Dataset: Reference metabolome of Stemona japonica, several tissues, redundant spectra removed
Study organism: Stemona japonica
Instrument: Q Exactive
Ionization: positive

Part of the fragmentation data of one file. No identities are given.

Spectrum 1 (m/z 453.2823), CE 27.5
<masses>57.0708 69.0044 69.8863 95.0864 100.1127 190.8773 453.2822</masses>
<heights>11 6 6 10 8 7 999</heights>

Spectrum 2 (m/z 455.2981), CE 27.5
<masses>335.2180 357.2491 373.1727 455.2979</masses>
<heights>18 6 8 999</heights>

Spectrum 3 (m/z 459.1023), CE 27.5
<masses>98.9758 110.9757 116.8913 116.9862 128.9859 146.9962 158.9965 170.9966 177.0071 189.0070 207.0176 219.0176 231.0181 237.0275 249.0280 279.0387 297.0497 309.0493</masses>
<heights>986 228 133 301 175 58 921 277 533 332 117 380 62 59 219 999 62 173</heights>

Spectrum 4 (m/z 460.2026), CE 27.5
<masses>55.0551 72.0815 118.0865</masses>
<heights>99 999 846</heights>

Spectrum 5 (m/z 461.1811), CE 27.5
<masses>56.9657 86.0971 136.9911 155.0016 158.0490 160.0647 173.0123 188.0595 191.0228 206.0700 209.0334 224.0806 235.0124 268.0854 286.0962 304.1072 330.0859 348.0965</masses>
<heights>852 95 139 540 103 140 584 151 244 379 91 458 214 227 760 130 999 805</heights>

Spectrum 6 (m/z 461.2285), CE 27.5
<masses>70.8783 175.0990 274.1438 302.1389 412.1728 430.1861 431.1897</masses>
<heights>46 71 999 742 54 952 66</heights>

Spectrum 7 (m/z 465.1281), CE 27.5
<masses>56.9656 98.9758 116.9862 134.9967 158.9966 173.0122 177.0072 189.0073 191.0228 207.0177 219.0177 231.0178 237.0280 273.0279 303.0741 321.0855 447.1177</masses>
<heights>94 999 348 73 586 94 433 48 79 42 253 50 62 69 125 133 409</heights>

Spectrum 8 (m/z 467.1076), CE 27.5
<masses>56.9656 98.9759 112.9913 116.9862 131.0016 143.0016 149.0125 158.9966 161.0120 177.0071 191.0225 209.0335 219.0177 227.0436 237.0282 353.0755 371.0862 467.1130</masses>
<heights>74 784 72 218 106 74 85 303 68 168 69 158 242 67 131 999 341 699</heights>

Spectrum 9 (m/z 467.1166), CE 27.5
<masses>98.9759 158.9961 258.1962 307.0887 353.0757 381.1577 467.1163</masses>
<heights>8 11 7 7 10 7 999</heights>

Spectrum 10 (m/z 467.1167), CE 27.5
<masses>56.9656 98.9759 112.9912 116.9862 131.0019 143.0018 149.0124 158.9966 173.0123 177.0072 191.0226 209.0332 219.0178 227.0441 237.0280 353.0756 371.0864 467.1153</masses>
<heights>54 597 67 179 93 66 90 258 68 124 67 147 212 53 124 689 240 999</heights>

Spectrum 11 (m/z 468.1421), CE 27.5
<masses>62.0151 67.9215 93.0704 95.0864 129.0855 185.1324 229.1539 468.1421</masses>
<heights>11 12 13 13 12 14 14 999</heights>

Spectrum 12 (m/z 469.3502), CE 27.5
<masses>469.3498</masses>
<heights>999</heights>

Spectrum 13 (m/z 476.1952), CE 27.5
<masses>91.0548 119.0494 133.0649 157.1013 175.1118</masses>
<heights>45 51 165 138 999</heights>

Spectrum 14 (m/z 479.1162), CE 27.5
<masses>69.0333 70.9691 96.9281 98.9757 101.0085 119.0191 143.0191 161.0296 173.0296 221.0322 245.0286 245.0513 257.0506 275.0602 317.0802 359.0807 461.1086 479.1158</masses>
<heights>5 6 5 9 13 15 62 59 6 7 6 18 37 8 7 6 12 999</heights>

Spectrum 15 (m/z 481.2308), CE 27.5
<masses>89.0604 124.9378 142.9482 198.9742 283.1750 463.2187 481.2303</masses>
<heights>35 589 327 34 26 84 999</heights>

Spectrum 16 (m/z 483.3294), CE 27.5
<masses>55.0549 66.8975 67.0555 69.0707 74.9323 88.9987 91.0550 107.0863 311.2583 340.0858 361.1458 483.3290</masses>
<heights>10 6 7 8 5 5 5 7 24 6 7 999</heights>

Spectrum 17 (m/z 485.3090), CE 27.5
<masses>69.3737 411.2656 485.3086</masses>
<heights>10 5 999</heights>

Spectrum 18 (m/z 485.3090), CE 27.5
<masses>69.7566 326.1263 485.3085</masses>
<heights>12 5 999</heights>

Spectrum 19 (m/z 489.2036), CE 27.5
<masses>67.9620 79.9002 91.0551 93.9554 147.0444 151.0436 317.2085 359.1403 387.1358 415.1301 471.1964 489.2034</masses>
<heights>7 6 9 7 8 7 13 85 10 24 23 999</heights>

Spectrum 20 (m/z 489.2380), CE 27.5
<masses>55.0550 69.0707 83.0860 150.9559 154.9414 168.9576 186.9682 204.9785 242.9951 339.2216 339.2895 475.2132 489.2375</masses>
<heights>41 50 45 999 43 140 211 57 50 48 137 122 589</heights>

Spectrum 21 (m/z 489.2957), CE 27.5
<masses>74.0972 416.2068</masses>
<heights>999 188</heights>

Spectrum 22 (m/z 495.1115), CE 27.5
<masses>94.9298 98.9758 116.9863 158.9960 177.0073 181.0503 219.0186 231.0176 258.9379 261.0275 273.0280 274.9125 395.6799 477.0888 495.1099</masses>
<heights>16 61 15 34 13 7 11 18 27 14 29 76 9 11 999</heights>

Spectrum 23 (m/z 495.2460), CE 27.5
<masses>62.9826 124.9377 156.9638 212.9897 463.2202 495.2458</masses>
<heights>66 316 513 56 98 999</heights>

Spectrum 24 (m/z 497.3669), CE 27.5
<masses>69.9336 81.0529 99.0633 331.2823 349.2925 405.3182 423.3293 424.3329 497.3662</masses>
<heights>15 40 154 70 276 20 325 19 999</heights>

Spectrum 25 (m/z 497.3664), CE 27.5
<masses>81.0531 99.0633 331.2821 349.2921 423.3293 497.3661</masses>
<heights>24 159 49 154 328 999</heights>

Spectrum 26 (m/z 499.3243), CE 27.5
<masses>95.0956 164.9211 317.9535 327.3248 357.2058 425.2855 499.3243</masses>
<heights>5 18 5 5 5 6 999</heights>

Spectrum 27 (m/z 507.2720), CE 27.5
<masses>70.9652 359.1846 507.2718</masses>
<heights>6 8 999</heights>

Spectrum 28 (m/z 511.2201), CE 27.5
<masses>52.9203 70.9989 172.9380 418.0711 511.2201</masses>
<heights>11 12 26 11 999</heights>

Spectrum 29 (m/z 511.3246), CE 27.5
<masses>80.9488 127.9360 181.9388 292.1396 511.3245</masses>
<heights>5 5 5 6 999</heights>

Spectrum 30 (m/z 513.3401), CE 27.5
<masses>256.2657 513.3401</masses>
<heights>5 999</heights>

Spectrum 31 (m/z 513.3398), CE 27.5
<masses>69.2383 513.3399</masses>
<heights>19 999</heights>

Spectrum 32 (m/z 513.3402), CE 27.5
<masses>57.0708 70.0660 71.0864 88.0763 89.0603 102.0918 133.0863 256.2634 257.2669 283.2629 284.2677 513.3398</masses>
<heights>18 10 10 11 18 8 9 24 7 21 9 999</heights>

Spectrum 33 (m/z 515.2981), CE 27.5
<masses>69.2444 515.2980</masses>
<heights>13 999</heights>

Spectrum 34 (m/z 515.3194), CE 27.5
<masses>86.0971 515.3191</masses>
<heights>12 999</heights>

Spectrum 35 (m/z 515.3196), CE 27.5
<masses>57.0708 69.0708 81.0707 95.0863 104.9519 155.8648 185.0423 203.0535 218.1339 229.9825 259.0798 515.3192</masses>
<heights>8 5 5 5 5 5 7 8 5 5 5 999</heights>

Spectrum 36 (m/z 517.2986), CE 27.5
<masses>120.0815 130.0976 130.1593 162.1285 204.1385 205.1416 229.2505 232.1709 233.1734 245.2561 260.1638 261.1674 265.0708 279.1766 303.1772 443.2576 463.5538 517.3022</masses>
<heights>19 9 25 13 23 27 9 11 16 8 16 25 17 22 9 13 9 999</heights>

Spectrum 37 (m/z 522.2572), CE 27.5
<masses>55.0551 67.0550 69.0707 81.0706 124.9377 142.9481 167.9797 185.9902 198.9743 337.2736 461.2034 522.2565</masses>
<heights>42 68 38 67 736 143 402 146 46 258 134 999</heights>

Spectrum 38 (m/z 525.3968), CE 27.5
<masses>81.0530 99.0632 359.3135 377.3237 433.3496 451.3608 525.3973</masses>
<heights>25 128 73 250 16 317 999</heights>

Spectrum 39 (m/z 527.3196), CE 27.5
<masses>61.0471 91.0321 154.8387 160.9824 455.8896 527.3192</masses>
<heights>11 12 11 12 12 999</heights>

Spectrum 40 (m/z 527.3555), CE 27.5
<masses>527.3553</masses>
<heights>999</heights>

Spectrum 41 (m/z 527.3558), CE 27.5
<masses>338.2768 527.3553</masses>
<heights>5 999</heights>

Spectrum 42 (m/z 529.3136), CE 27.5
<masses>170.0951 351.2184 381.2309 437.2556 529.3138</masses>
<heights>30 28 50 44 999</heights>

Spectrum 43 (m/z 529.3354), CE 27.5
<masses>275.9803 326.9288 409.1716 455.2938 529.3349</masses>
<heights>5 6 7 8 999</heights>

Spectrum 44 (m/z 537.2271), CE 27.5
<masses>82.0678 84.0835 94.0679 99.0468 127.0418 152.1098 162.1307 180.1050 182.1207 190.1228 242.0847 249.1121 375.1985 416.2069 417.2109 537.2294</masses>
<heights>40 67 40 70 168 51 67 314 354 47 74 59 86 999 44 269</heights>

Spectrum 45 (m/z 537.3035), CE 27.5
<masses>69.1875 299.0615 474.3505 537.3035</masses>
<heights>11 5 11 999</heights>

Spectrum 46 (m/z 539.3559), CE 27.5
<masses>57.0707 70.0663 218.9308 539.3547</masses>
<heights>6 7 5 999</heights>

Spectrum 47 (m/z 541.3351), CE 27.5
<masses>57.0707 70.0660 79.0548 81.0707 88.0763 91.0548 102.0923 105.0706 121.0653 135.0809 136.0620 256.2640 283.2647 311.2958 312.2969 541.3348</masses>
<heights>9 8 6 5 7 9 8 7 11 9 6 13 5 11 5 999</heights>

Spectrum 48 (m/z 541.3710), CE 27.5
<masses>69.1459 541.3710</masses>
<heights>22 999</heights>

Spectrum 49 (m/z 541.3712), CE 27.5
<masses>69.2858 541.3712</masses>
<heights>14 999</heights>

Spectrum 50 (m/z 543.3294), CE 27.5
<masses>59.0612 543.3292</masses>
<heights>10 999</heights>

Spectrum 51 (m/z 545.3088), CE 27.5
<masses>545.3083</masses>
<heights>999</heights>

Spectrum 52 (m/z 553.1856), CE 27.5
<masses>56.9657 70.9813 98.9759 116.9858 197.0492 274.0748 292.0851 298.1107 316.0863 316.1216 339.1390 396.1109 426.1595 444.1680 452.1380 470.1491 488.1592 493.1664</masses>
<heights>509 211 320 154 111 487 194 230 124 889 119 209 206 123 611 999 279 144</heights>

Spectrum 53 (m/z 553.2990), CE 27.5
<masses>120.0814 203.0534 259.0795 391.2452 553.2985</masses>
<heights>5 6 12 30 999</heights>

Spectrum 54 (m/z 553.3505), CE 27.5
<masses>70.8879 144.1525 158.8336 174.1247 180.9817 282.1075 312.7944 424.2103 505.5958 514.1075</masses>
<heights>999 757 695 669 725 795 931 797 729 701</heights>

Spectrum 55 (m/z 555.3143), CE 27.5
<masses>67.0550 70.0660 79.0552 81.0344 81.0708 95.0495 105.0706 107.0856 119.0858 149.0239 193.0497 203.0534 237.0755 259.0790 275.2015 393.2623 537.3032 555.3134</masses>
<heights>7 11 5 5 7 5 5 6 9 7 6 8 8 7 5 8 7 999</heights>

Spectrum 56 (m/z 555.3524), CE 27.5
<masses>393.2251 437.3245 555.3505</masses>
<heights>6 12 999</heights>

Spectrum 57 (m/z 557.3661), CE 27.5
<masses>86.0970 162.9560 483.3310 499.2239 557.3661</masses>
<heights>9 6 8 15 999</heights>

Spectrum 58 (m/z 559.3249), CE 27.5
<masses>129.1011 212.9473 353.2065 559.3242</masses>
<heights>5 6 6 999</heights>

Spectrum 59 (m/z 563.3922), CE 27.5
<masses>57.0342 57.0708 79.0549 81.0704 82.8803 94.0851 95.0860 106.0328 109.1018 121.1005 151.1055 251.1257 307.1528 313.2717 333.3095 563.3922</masses>
<heights>10 14 17 13 11 12 25 12 13 15 11 36 38 14 13 999</heights>

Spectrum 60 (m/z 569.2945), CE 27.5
<masses>72.0816 100.0764 135.0441 145.0289 157.1342 163.0390 220.0969 220.1175 234.1135 259.0793 333.1823 407.2400 483.2206 569.2939</masses>
<heights>18 29 13 20 21 215 154 10 24 16 19 17 90 999</heights>

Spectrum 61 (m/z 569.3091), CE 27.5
<masses>100.0761 145.0286 163.0390 220.0967 569.3078</masses>
<heights>6 5 43 29 999</heights>

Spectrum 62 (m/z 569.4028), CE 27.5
<masses>89.0600 163.0389 177.0551 220.0971 569.4020</masses>
<heights>5 16 8 12 999</heights>

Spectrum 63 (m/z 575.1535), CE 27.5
<masses>56.9656 98.9758 110.9756 116.9862 128.9859 146.9962 219.0181 237.0275 315.0535 330.0779 333.0647 345.1011 348.0879 363.1102 387.1116 489.1431 531.1620 575.1505</masses>
<heights>41 133 51 62 62 37 97 147 29 101 40 107 74 165 51 418 186 999</heights>

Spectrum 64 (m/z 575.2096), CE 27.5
<masses>69.3065 105.0703 413.1572 575.2098</masses>
<heights>13 6 85 999</heights>

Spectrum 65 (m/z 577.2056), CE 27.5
<masses>159.0413 259.0135 380.1244 533.1943 577.2040</masses>
<heights>5 8 8 7 999</heights>

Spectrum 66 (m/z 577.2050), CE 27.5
<masses>111.0810 191.1073 269.1178 380.1247 577.2047</masses>
<heights>5 10 16 5 999</heights>

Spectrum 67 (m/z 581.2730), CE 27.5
<masses>67.0551 83.9402 91.0552 109.1019 190.0826 196.2340 247.0011 299.1212 388.2122 425.6552 477.2457 581.2714</masses>
<heights>18 13 13 18 13 13 14 17 23 14 27 999</heights>

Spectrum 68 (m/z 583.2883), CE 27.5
<masses>91.0549 93.0702 277.1323 283.1520 285.1007 293.2213 299.1253 478.9982 565.2969 583.2891</masses>
<heights>6 5 5 14 7 5 8 5 15 999</heights>

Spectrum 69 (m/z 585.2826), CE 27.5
<masses>132.8645 176.9227 348.3271 495.1769 585.2798</masses>
<heights>83 92 123 147 999</heights>

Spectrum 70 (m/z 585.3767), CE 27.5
<masses>71.0863 168.9883 311.2958 585.3755</masses>
<heights>71 60 78 999</heights>

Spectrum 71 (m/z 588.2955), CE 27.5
<masses>226.0987 241.1223 254.0938 269.1171</masses>
<heights>98 63 63 999</heights>

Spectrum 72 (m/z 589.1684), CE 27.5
<masses>119.0497 172.0497 177.0554 216.0401 376.8503 395.1114 589.1677</masses>
<heights>5 8 9 11 5 12 999</heights>

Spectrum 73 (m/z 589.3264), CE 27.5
<masses>56.9650 307.1938 325.2048 333.2095 335.2264 337.2040 351.2203 363.2203 381.2309 399.2416 404.2479 422.2584 437.2573 455.2679 473.2791 478.2841 496.2937 529.3049</masses>
<heights>136 183 438 192 56 72 296 602 999 803 89 107 971 967 112 115 114 143</heights>

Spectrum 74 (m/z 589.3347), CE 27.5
<masses>69.1781 589.3342</masses>
<heights>17 999</heights>
